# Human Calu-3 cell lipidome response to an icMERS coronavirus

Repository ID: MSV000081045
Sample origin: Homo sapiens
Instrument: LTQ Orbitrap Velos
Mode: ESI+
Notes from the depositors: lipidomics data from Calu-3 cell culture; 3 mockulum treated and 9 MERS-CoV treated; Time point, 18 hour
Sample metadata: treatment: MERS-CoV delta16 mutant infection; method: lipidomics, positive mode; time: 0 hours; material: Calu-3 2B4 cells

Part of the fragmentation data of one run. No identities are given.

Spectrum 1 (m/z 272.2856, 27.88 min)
98.990(71)|100.093(49)|119.005(61)|130.868(57)|137.047(45)|
141.141(141)|158.019(69)|160.105(78)|201.158(103)|208.891(76)|
211.896(91)|214.174(491)|226.049(125)|230.189(503)|236.842(171)|
254.262(566)|255.135(999)|256.082(89)

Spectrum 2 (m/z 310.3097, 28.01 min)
95.041(88)|97.063(190)|123.132(136)|125.133(68)|135.087(89)|
170.143(109)|198.201(142)|212.251(106)|225.180(84)|226.219(199)|
233.221(70)|240.300(149)|253.172(97)|254.245(114)|265.181(238)|
266.886(106)|292.220(999)|293.260(214)

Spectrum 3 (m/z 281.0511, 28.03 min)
95.050(70)|97.133(72)|99.083(58)|109.036(69)|111.051(75)|
123.033(139)|137.136(59)|169.123(49)|181.204(60)|193.053(80)|
197.211(113)|205.163(77)|223.233(53)|225.224(59)|245.192(88)|
246.207(53)|263.223(999)|264.193(199)

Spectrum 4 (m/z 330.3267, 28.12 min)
110.104(13)|244.780(12)|269.277(23)|285.067(11)|312.318(124)|
313.301(523)|330.328(999)

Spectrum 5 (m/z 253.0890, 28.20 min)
59.057(188)|95.119(112)|97.097(137)|137.077(103)|151.054(219)|
153.099(89)|169.050(124)|175.093(106)|178.196(82)|179.212(85)|
193.024(464)|195.060(427)|196.162(127)|207.183(125)|211.025(263)|
217.196(196)|235.157(999)|236.170(75)

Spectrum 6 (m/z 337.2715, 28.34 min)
97.061(81)|123.023(52)|151.195(82)|161.123(59)|165.158(53)|
177.223(52)|215.148(72)|225.206(69)|253.237(83)|263.146(111)|
265.206(57)|279.143(77)|281.222(94)|295.327(101)|301.351(180)|
307.348(613)|309.159(63)|319.325(999)

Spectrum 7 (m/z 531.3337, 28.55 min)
205.094(48)|361.247(105)|386.260(45)|401.285(130)|410.420(58)|
441.339(53)|443.403(34)|447.079(74)|449.301(46)|457.376(54)|
470.514(50)|471.392(45)|472.690(120)|473.559(62)|475.315(999)|
496.523(45)|513.496(354)|514.257(75)

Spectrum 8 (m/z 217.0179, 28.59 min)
88.992(40)|111.081(78)|115.050(16)|118.953(32)|128.936(120)|
130.161(295)|133.152(59)|149.178(33)|155.170(684)|157.098(429)|
161.059(19)|173.145(999)|175.194(117)|176.062(76)|199.155(598)|
200.101(252)

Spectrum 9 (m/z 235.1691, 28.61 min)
95.049(181)|105.056(72)|112.948(76)|131.139(281)|149.157(70)|
159.126(217)|161.013(198)|165.029(306)|172.969(64)|175.091(456)|
177.131(99)|177.983(86)|179.153(999)|180.097(77)|193.016(707)|
194.124(61)|217.263(606)|218.068(404)

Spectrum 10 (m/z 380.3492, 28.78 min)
99.095(55)|137.061(53)|176.024(68)|212.213(71)|251.062(63)|
268.150(238)|282.169(81)|292.114(61)|295.021(91)|321.341(129)|
323.162(55)|324.340(85)|332.367(85)|338.382(107)|341.176(67)|
345.287(93)|362.378(999)|363.317(280)

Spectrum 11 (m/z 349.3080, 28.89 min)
109.094(56)|123.084(126)|137.018(70)|167.041(73)|179.160(97)|
181.041(60)|191.074(111)|205.135(79)|221.168(60)|237.274(63)|
243.247(87)|264.903(71)|289.111(62)|291.224(175)|293.138(87)|
303.354(110)|313.310(65)|331.288(999)

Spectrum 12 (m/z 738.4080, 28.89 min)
126.150(36)|133.105(37)|184.073(364)|191.143(190)|213.125(699)|
214.920(32)|220.805(36)|249.734(35)|530.265(91)|548.273(959)|
738.408(999)

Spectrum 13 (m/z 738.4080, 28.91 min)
184.079(95)|310.306(61)|445.738(40)|496.469(208)|532.527(82)|
548.296(999)|549.279(273)|553.428(76)|576.651(46)|640.910(79)|
653.238(65)|654.275(48)|678.513(40)|679.584(49)|680.445(86)|
681.136(99)|720.568(408)|721.670(129)

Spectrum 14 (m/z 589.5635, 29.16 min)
247.125(31)|306.290(999)|311.287(75)|401.376(33)|407.233(38)|
460.399(46)|477.205(36)|502.887(45)|504.395(76)|529.296(69)|
531.414(105)|545.694(35)|571.573(258)|572.483(84)|573.472(74)|
576.249(52)|577.913(36)|580.064(31)

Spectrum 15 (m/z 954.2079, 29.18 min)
291.979(19)|339.964(99)|552.501(46)|580.167(999)|597.071(19)|
598.283(428)|689.588(21)|734.169(18)|768.669(19)|809.482(23)|
834.585(39)|856.579(35)|866.453(35)|867.622(39)|868.777(34)|
869.833(34)|894.726(24)|937.080(134)

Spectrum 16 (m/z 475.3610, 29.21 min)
100.112(25)|109.101(39)|128.953(35)|149.133(16)|151.148(23)|
152.152(21)|195.138(999)|196.141(702)|219.113(15)|331.192(22)|
332.194(71)|362.160(42)|363.162(56)|376.259(80)|418.221(52)|
419.226(186)|458.335(34)|460.099(14)

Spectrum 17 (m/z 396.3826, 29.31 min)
95.084(146)|97.093(104)|109.006(198)|111.148(98)|123.114(156)|
137.138(160)|151.150(170)|165.171(136)|166.172(108)|191.230(95)|
192.224(132)|193.197(114)|236.300(112)|336.389(123)|354.389(999)|
368.428(228)|378.434(560)|379.430(170)

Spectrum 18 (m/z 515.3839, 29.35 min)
294.946(28)|311.122(28)|325.183(33)|385.337(26)|393.400(27)|
395.409(50)|399.042(27)|412.395(33)|429.845(77)|441.408(248)|
455.410(63)|459.275(999)|460.320(61)|480.382(45)|483.338(40)|
493.755(29)|497.385(290)|498.379(211)

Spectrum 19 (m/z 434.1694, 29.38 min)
137.110(12)|149.128(11)|151.073(11)|237.056(256)|306.270(17)|
320.829(23)|322.166(12)|323.058(39)|324.937(13)|371.264(12)|
374.390(21)|385.123(999)|387.403(14)|389.303(21)|415.285(55)|
416.439(113)|417.152(297)|425.740(15)

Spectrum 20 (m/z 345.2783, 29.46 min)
125.104(57)|149.140(59)|187.204(29)|191.210(36)|201.102(999)|
202.058(137)|217.236(46)|219.162(102)|229.082(28)|243.283(33)|
247.102(43)|257.310(53)|261.252(32)|263.136(27)|271.212(36)|
287.255(25)|289.344(66)|327.374(407)

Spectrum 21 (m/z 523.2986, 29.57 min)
115.083(36)|116.948(158)|129.049(12)|193.031(74)|221.071(164)|
233.167(13)|247.201(13)|297.247(25)|309.281(73)|323.368(17)|
325.176(410)|400.059(23)|401.242(999)|445.333(21)|463.391(39)|
504.798(19)|505.494(71)|506.555(16)

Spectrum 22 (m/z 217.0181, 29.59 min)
83.000(68)|111.076(58)|115.046(83)|118.942(26)|129.059(106)|
134.166(30)|135.163(21)|143.129(23)|151.092(35)|155.087(446)|
157.084(344)|161.127(34)|173.099(999)|175.198(441)|199.073(794)

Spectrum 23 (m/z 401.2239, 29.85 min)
165.110(25)|193.196(30)|219.231(25)|245.184(24)|271.178(22)|
289.260(23)|301.308(26)|311.223(26)|312.332(31)|338.294(27)|
340.703(47)|345.139(999)|346.201(97)|355.393(101)|365.396(35)|
382.722(35)|383.351(275)|384.340(41)

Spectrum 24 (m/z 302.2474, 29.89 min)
97.090(162)|126.932(118)|144.090(154)|157.098(143)|161.025(130)|
187.127(107)|213.089(127)|217.185(101)|220.896(165)|225.100(214)|
242.221(179)|243.197(193)|255.251(114)|259.154(240)|260.177(176)|
275.226(132)|284.336(878)|285.243(999)

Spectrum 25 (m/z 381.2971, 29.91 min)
111.098(43)|123.066(126)|137.067(62)|139.185(39)|151.117(79)|
193.218(60)|207.092(43)|221.219(47)|233.280(38)|237.219(69)|
265.335(78)|317.383(38)|322.375(37)|323.231(86)|335.375(119)|
345.350(186)|353.380(52)|363.381(999)

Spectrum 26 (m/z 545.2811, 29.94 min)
239.017(248)|351.382(154)|371.340(147)|421.417(158)|443.418(150)|
457.345(303)|459.669(233)|463.440(302)|471.412(173)|485.348(426)|
487.458(202)|501.523(195)|502.364(206)|504.467(158)|509.575(375)|
517.518(250)|527.561(999)|528.563(189)

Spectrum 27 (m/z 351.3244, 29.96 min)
97.087(62)|123.109(58)|137.085(53)|151.074(88)|165.163(121)|
183.124(78)|189.217(50)|221.158(76)|225.237(62)|235.213(83)|
267.125(50)|275.335(70)|277.275(80)|291.332(158)|293.242(141)|
295.307(98)|315.325(192)|333.310(999)

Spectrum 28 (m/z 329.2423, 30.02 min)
136.950(60)|161.157(51)|174.972(87)|177.004(64)|197.189(92)|
205.131(57)|208.985(124)|213.121(56)|217.198(68)|251.095(484)|
252.998(999)|255.155(168)|269.113(92)|273.154(156)|287.268(80)|
297.323(51)|298.346(239)|311.355(646)

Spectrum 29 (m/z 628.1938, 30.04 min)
223.009(295)|270.331(264)|286.280(369)|341.405(419)|342.382(228)|
355.024(502)|371.194(999)|445.210(559)|540.571(156)|543.364(212)|
567.315(198)|568.340(174)|569.545(233)|570.438(226)|593.104(411)|
609.823(385)|610.671(711)|611.626(394)

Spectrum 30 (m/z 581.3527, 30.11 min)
185.101(175)|341.338(88)|407.438(78)|443.198(77)|469.389(999)|
494.383(64)|509.658(83)|519.197(301)|520.417(441)|521.345(243)|
523.339(185)|525.402(121)|545.609(76)|546.857(68)|562.665(140)|
563.518(562)|564.434(327)|566.169(106)

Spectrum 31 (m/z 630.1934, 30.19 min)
118.042(225)|171.814(258)|186.812(221)|210.994(276)|285.235(237)|
302.224(252)|441.465(217)|468.660(258)|525.334(284)|543.343(999)|
570.377(334)|571.377(289)

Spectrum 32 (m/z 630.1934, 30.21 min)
225.064(182)|347.199(133)|371.267(113)|373.292(110)|441.501(181)|
525.462(285)|543.436(186)|554.551(110)|569.519(205)|570.521(425)|
571.553(335)|572.486(118)|586.979(171)|595.377(281)|600.296(114)|
611.615(397)|612.574(999)|613.494(345)

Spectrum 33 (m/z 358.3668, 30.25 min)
121.027(110)|184.922(87)|191.218(125)|199.172(87)|232.233(118)|
271.088(154)|274.293(79)|292.312(69)|297.154(238)|299.195(181)|
300.201(91)|301.149(109)|302.168(315)|311.698(92)|313.129(88)|
323.347(176)|340.311(999)|341.321(584)

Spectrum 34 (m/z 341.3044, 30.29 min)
81.021(201)|85.040(75)|95.002(314)|97.053(335)|109.018(241)|
111.025(203)|123.025(233)|125.142(56)|137.018(152)|151.065(79)|
153.048(36)|155.112(37)|165.102(61)|228.170(78)|249.201(124)|
267.308(536)|285.256(999)|323.296(61)

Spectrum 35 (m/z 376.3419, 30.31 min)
102.868(253)|112.081(269)|181.895(242)|209.131(275)|245.037(243)|
292.202(291)|293.188(999)|302.186(826)

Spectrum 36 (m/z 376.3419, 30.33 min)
123.155(66)|191.065(69)|209.206(75)|264.244(65)|266.316(76)|
271.101(81)|302.337(72)|316.328(72)|317.321(143)|318.159(125)|
319.229(157)|320.273(92)|333.396(132)|335.405(132)|341.148(264)|
346.430(101)|358.263(631)|359.368(999)

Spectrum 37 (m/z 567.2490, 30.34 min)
93.017(45)|133.085(76)|146.897(41)|160.988(38)|220.841(39)|
260.981(41)|284.294(210)|311.294(999)|312.298(922)|373.238(42)|
385.100(38)|401.924(41)|423.724(39)|429.315(71)|527.580(40)

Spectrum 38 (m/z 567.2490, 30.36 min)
270.293(25)|284.323(999)|311.346(25)|312.384(18)|322.111(11)|
507.525(19)|548.843(43)|549.577(164)|550.471(186)

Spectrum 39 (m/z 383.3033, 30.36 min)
95.085(21)|124.844(24)|204.239(22)|222.790(21)|284.035(23)|
323.225(213)|327.077(57)|332.209(21)|340.357(69)|341.234(30)|
341.362(100)|354.373(556)|355.377(930)|364.353(27)|383.302(999)

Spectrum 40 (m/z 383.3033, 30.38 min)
157.043(61)|179.176(86)|227.211(70)|267.264(103)|271.290(98)|
295.295(70)|309.238(108)|323.249(982)|324.403(166)|325.334(117)|
327.292(169)|337.389(115)|341.336(187)|347.356(98)|354.406(198)|
355.399(999)|365.353(893)|366.447(216)

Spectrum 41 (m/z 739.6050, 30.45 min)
311.012(199)|329.330(349)|427.184(232)|455.268(431)|493.339(322)|
535.806(250)|619.685(236)|641.716(210)|654.212(260)|662.662(321)|
663.601(349)|679.677(556)|681.560(777)|696.707(600)|703.744(989)|
721.676(999)|722.672(194)|723.699(393)

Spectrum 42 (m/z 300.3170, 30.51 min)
121.021(79)|139.002(194)|170.945(68)|199.803(118)|201.156(66)|
212.152(69)|215.030(69)|235.939(138)|240.095(192)|241.114(74)|
253.067(88)|254.274(63)|258.238(65)|268.197(88)|270.092(138)|
272.263(78)|282.215(999)|283.216(873)

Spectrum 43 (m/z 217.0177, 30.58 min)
88.940(51)|111.068(145)|130.039(36)|155.080(666)|157.138(731)|
171.063(34)|173.122(988)|176.026(27)|179.158(87)|182.980(79)|
189.112(32)|199.166(999)

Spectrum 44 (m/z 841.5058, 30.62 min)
383.129(22)|483.415(20)|507.346(23)|535.320(27)|557.281(41)|
581.554(999)|634.758(34)|656.056(22)|656.863(131)|730.330(22)|
743.742(38)|754.628(82)|756.476(128)|757.107(42)|783.641(93)|
806.984(58)|823.690(119)|824.415(22)

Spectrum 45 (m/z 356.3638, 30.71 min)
95.970(79)|97.101(82)|113.017(70)|124.960(60)|165.044(63)|
208.152(68)|228.215(63)|266.999(204)|267.999(375)|268.997(207)|
285.010(386)|286.010(783)|287.007(456)|295.300(999)|310.310(137)|
310.347(73)|338.341(695)

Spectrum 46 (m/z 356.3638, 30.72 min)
175.188(53)|203.016(48)|205.138(50)|225.152(58)|256.302(71)|
267.025(100)|268.030(139)|282.219(58)|285.050(99)|286.083(164)|
287.073(50)|295.323(804)|296.260(134)|300.124(61)|310.284(503)|
328.374(93)|338.353(999)|339.398(235)

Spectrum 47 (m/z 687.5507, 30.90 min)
329.234(999)|381.328(351)|403.287(139)|432.221(10)|575.487(18)|
628.590(17)|629.577(34)|669.602(23)|670.640(21)

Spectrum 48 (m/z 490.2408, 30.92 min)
185.065(60)|206.854(125)|375.198(47)|379.133(137)|391.413(56)|
403.406(105)|417.296(66)|431.271(347)|433.307(281)|434.258(391)|
435.346(665)|445.533(65)|447.370(55)|455.343(128)|459.470(77)|
473.385(999)|474.191(92)|482.762(54)

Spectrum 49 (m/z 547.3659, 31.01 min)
208.242(60)|262.982(69)|299.185(68)|373.424(61)|407.102(64)|
417.353(66)|431.490(65)|461.400(75)|472.440(71)|487.410(164)|
488.366(101)|489.324(194)|501.479(95)|502.485(62)|503.286(102)|
511.283(68)|529.514(999)|530.515(368)

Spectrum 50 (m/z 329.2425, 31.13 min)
175.000(78)|183.026(86)|197.141(73)|203.184(80)|206.012(60)|
209.138(154)|223.254(72)|231.191(71)|251.052(615)|252.971(999)|
255.139(210)|266.956(69)|273.166(94)|274.174(73)|283.281(128)|
299.258(112)|301.351(68)|311.201(544)

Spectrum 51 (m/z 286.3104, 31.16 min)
85.027(33)|93.078(19)|109.149(24)|125.045(20)|133.016(18)|
140.963(18)|167.088(33)|177.066(58)|196.786(18)|198.191(21)|
214.163(29)|224.990(27)|226.207(35)|230.088(32)|240.165(41)|
244.224(40)|268.193(999)|269.214(395)

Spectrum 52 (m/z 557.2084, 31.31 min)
183.091(121)|340.088(110)|375.321(11)|472.181(24)|499.396(12)|
501.339(12)|538.885(111)|540.192(999)

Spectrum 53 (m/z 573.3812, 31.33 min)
267.175(134)|287.289(539)|339.106(114)|341.355(126)|452.549(180)|
485.523(111)|488.298(155)|489.124(186)|512.587(192)|515.368(530)|
529.456(122)|537.551(113)|549.756(146)|554.781(243)|555.498(999)|
556.356(280)|556.976(160)|564.607(132)

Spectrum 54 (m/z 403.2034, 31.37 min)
137.064(19)|160.084(19)|193.091(20)|197.020(16)|217.176(16)|
240.239(17)|245.203(16)|254.088(20)|291.095(38)|329.264(37)|
343.271(19)|347.144(999)|348.108(81)|361.302(16)|366.321(121)|
384.348(320)|385.345(207)|386.234(24)

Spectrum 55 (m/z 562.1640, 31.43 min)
361.376(400)|362.390(141)|421.449(282)|438.383(41)|477.199(31)|
501.512(48)|502.462(83)|503.475(77)|504.443(62)|515.509(76)|
516.452(439)|517.482(626)|518.609(33)|526.282(72)|543.616(210)|
544.513(999)|545.474(75)|553.641(36)

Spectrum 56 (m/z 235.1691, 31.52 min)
104.945(41)|109.041(81)|116.986(92)|121.090(69)|131.040(387)|
135.090(81)|137.101(57)|151.073(185)|157.117(227)|165.048(34)|
175.122(51)|177.168(57)|179.063(206)|189.159(82)|192.899(156)|
199.092(33)|207.156(41)|217.141(999)

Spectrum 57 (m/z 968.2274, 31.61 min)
237.217(24)|340.114(150)|566.298(56)|594.315(999)|612.165(520)|
639.264(33)|690.663(28)|848.596(26)|849.685(23)|857.683(25)|
867.578(49)|881.718(25)|882.619(24)|883.477(39)|889.834(26)|
908.764(25)|949.677(43)|951.063(123)

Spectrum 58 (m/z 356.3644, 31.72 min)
90.034(104)|243.247(48)|246.130(64)|268.047(40)|269.162(66)|
273.168(40)|297.276(46)|299.367(71)|300.313(62)|301.164(43)|
310.281(286)|312.383(77)|314.390(92)|315.373(45)|328.381(206)|
338.368(999)|339.391(330)|347.825(41)

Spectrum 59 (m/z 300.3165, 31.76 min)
99.075(172)|140.179(262)|148.989(110)|179.175(77)|202.246(121)|
211.060(163)|212.241(276)|226.261(381)|237.221(180)|240.164(650)|
241.211(314)|243.063(82)|255.209(327)|259.113(89)|270.770(141)|
281.007(208)|283.229(999)|284.059(90)

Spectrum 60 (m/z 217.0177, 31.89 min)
88.940(65)|99.998(47)|111.137(46)|114.961(126)|129.104(98)|
133.061(212)|135.167(84)|147.100(59)|155.065(999)|157.087(889)|
157.970(41)|173.172(742)|176.096(32)|199.158(340)|199.964(49)|
202.032(36)
